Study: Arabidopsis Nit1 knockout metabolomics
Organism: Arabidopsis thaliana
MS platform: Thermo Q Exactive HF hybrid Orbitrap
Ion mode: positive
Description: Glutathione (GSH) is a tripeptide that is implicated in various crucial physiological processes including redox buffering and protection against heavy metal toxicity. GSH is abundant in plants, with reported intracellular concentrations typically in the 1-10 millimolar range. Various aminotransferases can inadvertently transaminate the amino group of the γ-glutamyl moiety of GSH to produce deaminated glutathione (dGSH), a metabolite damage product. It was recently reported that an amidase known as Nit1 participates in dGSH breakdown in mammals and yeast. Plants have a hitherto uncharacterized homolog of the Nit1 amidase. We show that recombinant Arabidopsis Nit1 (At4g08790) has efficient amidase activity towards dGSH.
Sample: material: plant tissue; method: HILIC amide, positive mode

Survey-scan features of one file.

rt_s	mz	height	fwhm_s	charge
322	469.1682	8.6e5	2	-
323	170.1401	8.3e5	4	-
323	232.1294	1.0e6	3	1
323	148.0606	7.8e5	10	-
324	303.1054	5.4e6	3	1
324	298.1500	4.9e6	5	1
324	496.3402	3.1e6	4	1
324	319.0793	2.2e6	3	1
324	239.1504	1.0e6	4	1
324	81.0448	3.8e6	2	1
324	518.3245	2.4e6	4	1
324	252.1088	1.3e6	2	1
324	134.0812	6.4e6	3	1
324	88.0758	4.7e6	14	-
324	310.1473	3.9e6	4	1
324	144.0656	2.1e6	4	1
326	191.0486	1.6e6	7	-
327	499.1054	5.9e6	3	1
327	385.1244	4.3e6	6	1
327	807.3455	3.4e6	3	1
327	340.0791	2.9e6	5	-
327	366.1776	2.1e6	3	1
327	380.0463	2.1e6	7	-
327	482.0788	2.0e6	3	1
327	531.1287	1.9e6	5	1
327	424.1037	1.1e6	3	-
327	225.0758	1.1e6	4	-
327	440.0780	1.1e6	4	1
327	516.1317	7.6e5	2	-
327	89.5264	4.2e6	4	-
327	89.5282	2.7e6	5	-
327	90.0913	1.1e6	2	-
328	399.1401	5.6e6	4	-
328	175.0391	4.4e6	5	1
328	147.0441	3.3e6	5	-
328	119.0493	2.0e6	5	1
328	161.0995	1.3e6	4	-
328	253.1284	5.2e6	5	1
328	234.1239	1.8e6	3	1
329	270.1549	6.2e6	5	1
329	719.1225	1.4e6	6	-
329	399.2165	8.3e5	3	-
329	363.0689	5.3e6	7	1
329	703.1487	2.1e6	6	1
329	126.0663	1.8e6	3	-
329	133.0608	1.3e6	7	-
329	381.0401	1.1e6	6	-
329	400.1446	9.6e5	4	-
329	120.0657	9.6e5	3	-
329	460.1453	8.4e5	3	-
329	488.1401	8.0e5	6	-
329	125.0710	7.7e5	5	-
329	287.1240	4.4e6	4	1
329	118.0652	2.7e6	19	-
329	91.0543	2.3e6	5	-
329	414.1617	1.4e6	5	1
329	174.0551	1.0e6	3	-
329	103.0543	9.1e5	4	-
329	115.0503	8.2e5	6	-
330	182.0636	6.7e6	3	1
330	344.1166	3.6e6	3	1
330	85.0285	1.0e6	7	-
330	163.0867	9.8e5	4	-
331	453.1033	3.8e6	3	1
331	436.0768	1.6e6	3	1
331	96.0809	4.8e6	3	1
331	146.0635	3.6e6	4	1
331	145.0496	1.6e6	5	-
331	163.0602	7.8e5	4	-
331	154.0863	7.6e5	7	-
332	148.0791	5.0e6	2	1
332	229.1073	1.9e6	3	-
332	298.1500	1.7e6	3	-
332	395.1312	1.7e6	2	-
332	310.1321	1.5e6	2	1
332	406.1711	1.4e6	3	1
332	457.2069	1.3e6	4	1
332	434.2024	1.0e6	3	1
332	378.1021	9.7e5	3	-
332	412.1604	8.7e5	2	-
332	394.0759	8.2e5	4	-
332	647.2717	4.1e6	3	1
332	532.2182	3.8e6	3	1
332	191.1431	3.5e6	4	1
332	328.1606	1.2e6	3	-
332	102.1278	2.9e6	10	-
332	320.1343	1.6e6	3	-
332	159.0513	1.4e6	3	-
332	116.1071	1.3e6	3	-
332	287.1104	9.5e5	3	-
333	129.1023	2.7e6	27	-
333	544.2757	9.6e5	2	-
333	352.1970	8.2e5	1	-
333	74.0713	2.0e6	3	-
333	178.0499	1.7e6	4	-
333	307.1226	1.4e6	3	-
333	84.0810	1.0e6	4	-
333	214.1017	9.1e5	8	-
334	301.1583	3.3e6	4	-
334	127.1230	3.1e6	4	1
334	319.1138	2.4e6	3	-
334	283.2381	1.2e6	4	-
334	534.4156	1.2e6	3	-
335	428.1554	7.0e6	4	1
335	275.1968	1.4e6	4	-
335	245.1497	1.3e6	3	-
335	235.1001	7.9e5	3	-
335	87.0744	2.5e6	3	-
335	322.1685	2.1e6	3	-
335	88.3034	1.7e6	3	-
335	87.8489	1.6e6	3	-
335	87.0752	1.8e6	5	-
337	313.0323	5.9e6	6	1
337	374.0764	2.8e6	3	1
337	312.1291	2.3e6	3	-
337	396.0583	1.9e6	2	-
337	212.0234	1.6e6	3	-
337	131.0947	1.3e6	3	-
337	208.0688	1.1e6	4	-
337	385.1245	1.0e6	3	-
337	287.1104	5.3e6	3	1
337	303.0844	4.9e6	3	1
337	158.0813	3.4e6	2	-
337	363.0690	3.4e6	3	1
337	412.0325	1.6e6	2	-
337	147.0444	1.2e6	3	-
337	69.2899	1.2e6	3	-
337	341.0870	1.1e6	4	-
337	163.0602	9.1e5	3	-
337	85.0285	8.5e5	3	-
337	127.0391	7.7e5	3	-
337	185.1650	7.5e5	3	-
338	229.1073	2.0e6	3	1
338	145.0496	1.4e6	3	-
338	368.1918	2.2e6	3	1
338	298.1149	1.3e6	3	-
338	179.0739	2.5e6	3	-
338	118.0863	2.0e6	3	1
338	161.0632	1.9e6	3	-
338	363.1087	1.1e6	3	-
338	522.1588	9.0e5	4	1
338	429.1736	8.5e5	2	1
339	156.1133	5.4e6	7	1
339	538.1328	2.0e6	3	1
339	386.1448	1.9e6	4	1
339	345.1297	1.1e6	3	1
339	500.1771	8.1e5	4	1
339	130.0654	7.6e5	4	-
339	584.2333	9.9e5	2	1
340	219.1529	2.1e6	3	-
340	534.2341	1.4e6	3	1
340	268.1038	1.1e6	3	1
340	338.1237	1.1e6	4	1
340	430.1570	9.7e5	3	-
340	187.1555	1.3e6	3	-
340	611.2200	1.2e6	2	1
341	113.0476	3.6e6	2	-
341	95.0241	1.4e6	3	-
341	224.0911	2.6e6	3	-
341	134.0326	9.5e5	3	-
342	466.2931	3.1e6	3	-
342	162.0392	2.5e6	3	-
342	614.2450	1.4e6	3	1
342	74.0601	7.9e5	4	-
342	457.2072	5.9e6	5	1
342	568.2506	3.7e6	2	1
342	191.1431	2.1e6	3	1
342	452.1304	2.0e6	2	1
342	490.2286	1.7e6	3	1
342	439.1967	1.7e6	3	1
342	502.2649	7.8e5	3	-
343	516.1804	2.2e6	3	1
343	436.2233	1.5e6	2	1
343	473.2021	1.2e6	4	1
343	120.1020	1.1e6	8	-
343	386.1450	9.3e5	2	-
343	208.0641	1.4e6	3	-
343	163.0396	8.8e5	2	-
343	225.1486	7.7e5	4	1
343	276.1267	5.9e6	2	1
343	250.1287	4.4e6	6	1
343	474.2338	1.6e6	4	1
343	237.1124	1.5e6	4	1
344	74.0601	5.5e6	3	-
344	422.1661	1.5e6	2	1
344	87.0264	1.1e6	2	-
344	309.0828	1.1e6	2	-
344	178.0357	8.1e5	3	-
344	374.0763	7.0e6	3	1
344	616.0861	4.2e6	3	1
344	114.0373	3.1e6	3	1
344	82.0652	2.2e6	3	-
344	422.0612	1.9e6	3	1
344	130.0686	1.4e6	3	-
344	294.1008	1.4e6	3	-
344	209.1539	1.3e6	5	-
344	81.0216	1.0e6	3	-
344	504.1571	9.0e5	3	1
344	85.5241	8.3e5	3	-
344	212.0590	7.5e5	3	-
